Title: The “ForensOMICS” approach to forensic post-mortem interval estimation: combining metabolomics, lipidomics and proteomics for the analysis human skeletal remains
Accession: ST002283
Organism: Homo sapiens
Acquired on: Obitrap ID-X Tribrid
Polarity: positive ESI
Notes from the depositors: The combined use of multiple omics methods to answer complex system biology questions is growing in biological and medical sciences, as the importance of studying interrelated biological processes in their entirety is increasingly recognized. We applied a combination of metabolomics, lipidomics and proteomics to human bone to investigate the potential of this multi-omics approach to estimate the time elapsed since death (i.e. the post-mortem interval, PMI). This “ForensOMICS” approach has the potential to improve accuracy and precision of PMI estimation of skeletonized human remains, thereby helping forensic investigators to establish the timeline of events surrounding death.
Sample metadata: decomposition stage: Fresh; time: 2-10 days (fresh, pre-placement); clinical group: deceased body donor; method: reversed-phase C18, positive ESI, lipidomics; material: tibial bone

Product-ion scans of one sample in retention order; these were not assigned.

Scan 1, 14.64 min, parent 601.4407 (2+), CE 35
173.4622 100
133.0860 87
147.3622 49
147.3523 33
173.4530 24
585.4500 24
417.2606 20
147.3725 18
147.3806 17
504.4582 17
147.3421 16
825.4932 15
400.5728 15
147.3327 15
177.1116 15
297.2087 14
231.0085 14
219.2239 14
314.6067 13
164.7064 12
218.1478 12
134.9183 12

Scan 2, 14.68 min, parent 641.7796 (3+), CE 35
173.4632 100
177.1125 20
173.4545 20
241.2164 16
1816.8528 13
429.2330 12
233.6078 11
856.5084 11
270.5652 11
554.7668 10
449.4531 10
221.1389 10
170.4332 9
191.0907 8
154.8867 8

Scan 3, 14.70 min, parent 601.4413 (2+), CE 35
173.4631 100
133.0859 43
173.4546 29
177.1122 17
173.4700 16
416.2579 14
607.8178 12
985.2999 11
924.1461 11
417.2611 11
134.0895 11
808.6633 10
247.6346 10
327.0133 10
216.6122 10
480.3574 10
156.7802 10
323.3777 9
388.5491 9
366.2347 9
143.5738 8
221.8282 8

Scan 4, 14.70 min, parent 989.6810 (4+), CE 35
173.4622 100
690.6488 84
604.5398 28
689.6446 28
989.6824 14
716.6591 10
1557.5344 9
610.3231 9
1866.3407 8
282.6358 8
688.6293 8
293.5002 8
606.5534 8
167.2248 8
1084.6660 8
950.0463 8
555.3757 8
372.4645 8
171.5057 7
674.8027 7
408.2473 7
244.4227 7

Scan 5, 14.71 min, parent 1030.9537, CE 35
602.5880 100
165.0910 15
1030.9534 13
336.3266 6

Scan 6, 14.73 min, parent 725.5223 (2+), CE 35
173.4565 100
133.0860 66
173.4660 55
177.1124 35
178.1159 15
718.0092 13
570.9144 12
891.4189 12
516.0863 12
1151.4950 11
842.0542 11
857.1160 11
386.3671 10
134.0893 9
311.3630 9
404.1289 9
140.2533 9
236.6143 9

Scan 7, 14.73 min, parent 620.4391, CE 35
620.4420 100
133.0861 66
89.0598 65
277.2173 47
603.4135 45
233.1902 33
588.6097 25
280.2637 24
585.0867 23
610.5146 22
93.9288 21
127.0095 21
121.0649 21
147.9109 19
113.8977 19
311.0651 19
89.0007 17

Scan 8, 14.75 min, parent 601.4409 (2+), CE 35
173.4640 100
133.0860 68
173.4552 52
417.2618 26
177.1129 26
173.4706 19
134.0891 17
221.1390 16
173.4492 14
309.9967 13
677.3403 13
270.8188 12
237.9536 12
368.8515 12
263.1060 12
206.9207 12
186.6873 10
122.5950 9
128.1128 9
117.0911 8

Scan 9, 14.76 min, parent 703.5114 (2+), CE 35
173.4586 100
133.0860 67
177.1122 43
686.5148 20
695.4918 17
221.1386 14
694.9943 13
251.6658 11
199.1258 11
341.3416 11
746.5450 10
197.0219 9
580.5166 8
265.9337 8
295.7106 8
324.7179 8
175.0973 8
132.0780 8
162.9241 8
124.0809 8
174.9538 8
135.7470 7

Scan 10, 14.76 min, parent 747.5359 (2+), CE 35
133.0860 100
173.4563 87
173.4659 59
177.1124 39
730.5396 25
221.1390 22
175.0966 18
1169.8534 17
385.3693 16
341.3423 15
178.1157 14
309.1914 13
397.2435 13
1419.4159 13
353.2171 12
1188.4888 12
507.3570 11
1250.4877 11
291.4758 11
701.9156 11
406.2253 11
349.0699 10

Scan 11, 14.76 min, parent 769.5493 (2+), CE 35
133.0860 100
173.4634 49
177.1125 46
221.1388 37
147.3621 25
147.3514 24
199.1254 22
769.5508 17
341.3422 17
353.2187 15
173.4544 15
1004.6271 14
385.3683 14
1212.8859 14
147.3726 13
1257.9117 13
1301.9359 12
1168.8461 12
1468.8367 11
348.8763 11
503.7319 11
161.1176 10

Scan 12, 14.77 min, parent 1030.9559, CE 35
603.5916 100
602.5877 68
165.0910 23
336.3268 16
640.7533 10
644.6844 9
203.8517 9
359.7749 9
629.4100 9
167.9191 8
333.2111 8
232.0146 7
138.1137 7
128.0653 6
128.9205 6

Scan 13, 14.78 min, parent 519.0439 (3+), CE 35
173.4627 100
133.0861 48
503.3077 32
177.1123 16
924.0228 11
618.3603 10
616.4467 10
737.3869 10
629.7027 10
933.6613 10
309.1916 9
465.8639 9
203.5820 9
212.2723 9
220.8895 9
375.6028 8
237.8143 8
234.3483 8
210.1762 8
194.6990 8
207.1236 8
209.8757 7

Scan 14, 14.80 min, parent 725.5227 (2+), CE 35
133.0860 100
173.4635 78
177.1123 48
725.5186 22
173.4543 21
221.1385 18
717.0068 14
1257.9044 13
243.1517 12
1315.9310 12
1124.8101 11
199.1258 10
591.3675 10
546.3473 10
200.8420 9
227.0621 8
128.4058 7

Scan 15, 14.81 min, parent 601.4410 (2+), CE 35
173.4627 100
133.0860 36
177.1124 21
593.4280 14
173.4535 14
134.0891 9
828.9430 8
505.1588 7
256.9179 6
178.5551 6
117.0910 6
221.0466 6
217.1510 6
249.2716 6
158.0050 6
140.6245 5
178.4990 5
131.6678 5
110.6982 5
163.0208 5
118.4301 4
119.2082 4

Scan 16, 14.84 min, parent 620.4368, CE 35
620.4423 100
133.0861 75
89.0597 74
603.4115 61
227.2006 41
121.0647 38
491.2878 31
277.2168 30
140.1719 30
532.3090 26
359.9753 24
109.8544 24
233.1899 22
357.0169 21
321.0212 20
90.0591 20

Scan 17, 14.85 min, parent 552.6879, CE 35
89.0597 100
535.4579 27
133.0858 24
72.9683 18

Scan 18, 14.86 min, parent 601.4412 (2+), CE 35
173.4571 100
133.0859 46
173.4660 45
177.1126 17
173.4502 13
610.8175 13
1101.6224 13
185.7129 12
582.5811 12
134.0895 11
263.4617 11
194.7482 11
311.7737 10
156.4245 9
151.9764 9
160.2583 9
151.8847 8
131.8940 8
122.3602 8
116.0268 7

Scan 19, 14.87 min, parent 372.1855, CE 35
372.1855 100
89.0596 14
106.0652 11
111.0439 8
133.0859 8
289.9264 8
73.0284 7
147.0201 7
69.9966 6

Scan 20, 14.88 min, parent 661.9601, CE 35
133.0862 100
89.0597 77
460.2854 70
202.0748 63

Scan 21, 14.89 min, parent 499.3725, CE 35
89.0597 100
133.0857 67
397.6630 62
132.9332 52
337.8235 51
125.9763 47
154.1075 47
105.0701 46

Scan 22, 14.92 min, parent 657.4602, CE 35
89.0597 100
657.4589 74
133.0859 50
177.1125 38
597.4001 34
304.3254 33
652.4336 29
394.2769 29
88.8840 28
160.1225 27

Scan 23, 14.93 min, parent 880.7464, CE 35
880.7446 100
133.0861 44
358.9074 23
276.0827 22
788.7120 21
232.9523 21
595.8002 21
234.7459 20
435.9698 20
191.8629 19
313.7749 19
177.1117 18
152.9017 17
130.0650 15
101.9837 11

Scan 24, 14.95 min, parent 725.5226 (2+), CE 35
173.4595 100
133.0860 36
177.1124 18
725.5211 9
415.2654 9
281.9863 9
510.6627 9
538.8933 8
1081.4626 8
256.2736 8
1133.2188 7
201.1793 7
206.6424 7
197.6428 7
293.4948 7
212.1434 7
140.3676 6
229.0940 6
139.6004 6
171.1717 6
149.8248 6
132.0089 5

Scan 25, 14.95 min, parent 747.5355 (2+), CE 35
173.4647 100
173.4552 67
133.0861 53
221.1389 21
177.1127 19
637.8477 14
1316.3392 13
395.4875 13
1264.6598 13
173.3706 11
206.5532 11
241.9426 11
196.9943 11
189.5295 10
128.7512 10
178.6592 10
143.5612 9

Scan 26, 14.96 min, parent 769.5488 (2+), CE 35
173.4624 100
133.0860 66
147.3568 53
177.1122 39
147.3475 27
147.3664 26
147.3757 21
147.3382 18
249.8515 18
769.5508 18
292.1516 16
779.6676 16
147.3851 16
350.7164 16
207.9031 14
237.9742 14
185.3951 13
232.7962 13
166.9137 12
146.3491 12
158.7522 12

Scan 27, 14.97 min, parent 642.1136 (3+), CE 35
173.4562 100
173.4657 72
1924.1293 38
241.2163 26
639.5191 20
177.1122 20
759.5876 17
663.2405 17
221.3536 17
680.2739 17
272.2328 16
697.6813 16
185.0106 15
228.3052 14
239.8556 14
223.4683 14
152.7038 13
173.2156 13

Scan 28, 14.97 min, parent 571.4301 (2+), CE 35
173.4618 100
133.0861 51
573.3632 48
373.2349 28
555.4412 27
371.2298 26
372.2325 24
177.1128 23
134.0894 19
327.2017 15
676.4274 13
313.4838 12
248.5117 12
505.5613 12
371.2623 12
309.1901 11
186.2611 11
432.4189 11
280.8072 11
290.2111 10
332.0936 10
174.2441 10

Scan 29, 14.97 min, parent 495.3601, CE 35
89.0598 100
133.0860 57
83.9523 33
279.9794 30
327.3305 30
477.9603 29
473.4425 29
130.8231 29
157.0900 28
177.0041 26
111.9618 26

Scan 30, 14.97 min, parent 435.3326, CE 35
89.0597 100
103.0390 69
322.1918 56
333.2268 55
155.0843 53
200.1257 53
